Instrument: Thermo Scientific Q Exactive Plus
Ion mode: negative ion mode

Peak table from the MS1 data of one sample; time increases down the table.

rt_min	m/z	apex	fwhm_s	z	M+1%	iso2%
11.65	259.098	1.4e5	4	-	-	-
11.65	552.203	1.1e5	4	-	-	-
11.66	513.290	9.2e5	4	1	25	6
11.66	307.119	6.2e5	3	1	16	-
11.66	621.220	3.2e5	3	1	34	-
11.66	547.146	2.7e5	4	1	27	-
11.66	514.278	1.3e5	6	1	43	-
11.66	637.178	1.0e5	3	-	-	-
11.66	875.676	1.0e5	4	-	-	-
11.66	405.265	9.6e4	4	-	-	-
11.66	342.146	9.1e4	3	-	-	-
11.67	513.344	9.1e5	3	1	30	6
11.67	515.229	5.7e5	3	1	35	-
11.67	621.293	3.1e5	7	1	37	-
11.67	286.203	1.5e5	3	-	-	-
11.67	553.321	1.4e5	4	-	-	-
11.69	423.276	9.2e5	2	1	26	-
11.69	469.281	1.2e5	2	-	-	-
11.70	311.223	3.8e5	3	-	-	-
11.70	665.246	2.7e5	3	1	35	-
11.70	414.232	2.2e5	3	1	27	-
11.70	591.172	2.1e5	4	1	35	-
11.70	589.352	1.2e5	3	-	-	-
11.70	393.265	1.0e6	3	1	26	-
11.70	485.222	3.4e5	4	1	27	-
11.70	366.175	2.7e5	3	1	23	-
11.70	439.271	2.4e5	3	-	-	-
11.70	228.161	1.1e5	4	-	-	-
11.70	681.204	9.5e4	4	1	32	-
11.72	481.317	8.4e5	6	1	29	4
11.72	299.187	7.6e5	3	1	19	-
11.72	709.272	1.9e5	3	1	39	-
11.72	378.287	1.5e5	3	-	-	-
11.72	554.317	1.5e5	4	1	35	-
11.72	257.176	1.4e5	3	-	-	-
11.72	319.192	1.2e5	3	-	-	-
11.72	411.149	8.8e4	4	1	26	-
11.73	755.299	9.6e5	3	1	39	10
11.73	497.349	6.2e5	4	1	31	-
11.73	101.981	3.8e5	7	-	-	-
11.73	478.318	2.5e5	3	1	33	-
11.73	539.323	1.9e5	3	-	-	-
11.73	635.198	1.6e5	4	1	32	-
11.73	753.320	1.5e5	3	1	39	-
11.73	207.919	1.4e5	6	-	-	-
11.75	399.221	3.6e5	3	1	22	-
11.75	258.916	1.5e5	7	-	-	-
11.76	799.326	7.9e5	3	1	40	12
11.76	309.207	4.4e5	2	1	15	-
11.76	463.307	2.0e5	3	1	31	-
11.76	572.326	1.4e5	3	-	-	-
11.76	525.253	1.2e5	5	-	-	-
11.76	221.082	1.2e5	4	-	-	-
11.76	797.347	1.2e5	2	-	-	-
11.76	843.378	7.0e5	3	1	44	12
11.76	495.333	4.0e5	4	1	35	-
11.76	679.225	1.7e5	4	1	38	-
11.76	841.399	1.3e5	2	-	-	-
11.76	492.334	1.0e5	2	1	34	-
11.77	505.190	7.4e5	3	1	28	-
11.77	441.241	6.8e5	3	1	27	28
11.77	289.071	5.5e5	3	1	9	-
11.77	90.173	3.9e5	4	-	-	-
11.77	490.243	3.6e5	3	1	36	-
11.77	342.175	3.5e5	3	-	-	-
11.77	515.269	1.9e5	3	1	32	-
11.77	97.439	1.8e5	6	-	-	-
11.77	512.263	1.7e5	3	1	26	-
11.77	90.172	1.4e5	4	-	-	-
11.77	865.505	1.1e5	2	-	-	-
11.77	101.317	1.1e5	3	-	-	-
11.77	463.224	1.1e5	3	-	-	-
11.77	550.186	1.1e5	3	-	-	-
11.77	469.318	1.1e5	4	-	-	-
11.77	217.145	1.1e5	3	-	-	-
11.77	199.134	1.1e5	4	-	-	-
11.77	112.819	9.4e4	4	-	-	-
11.79	833.543	6.4e5	5	1	54	21
11.79	887.407	6.1e5	3	1	52	13
11.79	529.285	3.5e5	3	1	32	-
11.79	329.234	2.1e5	6	-	-	-
11.79	539.323	1.9e5	3	-	-	-
11.79	723.251	1.5e5	3	1	47	-
11.79	541.241	1.2e5	4	1	18	-
11.79	546.192	8.9e4	3	-	-	-
11.79	885.427	8.6e4	3	-	-	-
11.80	931.436	4.6e5	3	1	55	-
11.80	519.345	3.0e5	2	1	30	12
11.80	767.299	1.6e5	3	-	-	-
11.80	505.330	1.2e5	2	-	-	-
11.81	551.196	6.6e5	4	1	29	22
11.81	524.342	4.1e5	4	1	31	-
11.81	975.446	3.8e5	3	1	53	19
11.81	1019.475	3.4e5	3	1	46	-
11.81	478.318	3.3e5	3	1	30	-
11.81	911.515	1.4e5	4	1	54	38
11.81	315.218	1.3e5	4	-	-	-
11.81	811.328	1.0e5	4	1	42	-
11.81	167.144	9.2e4	2	-	-	-
11.83	570.344	7.2e5	3	1	38	8
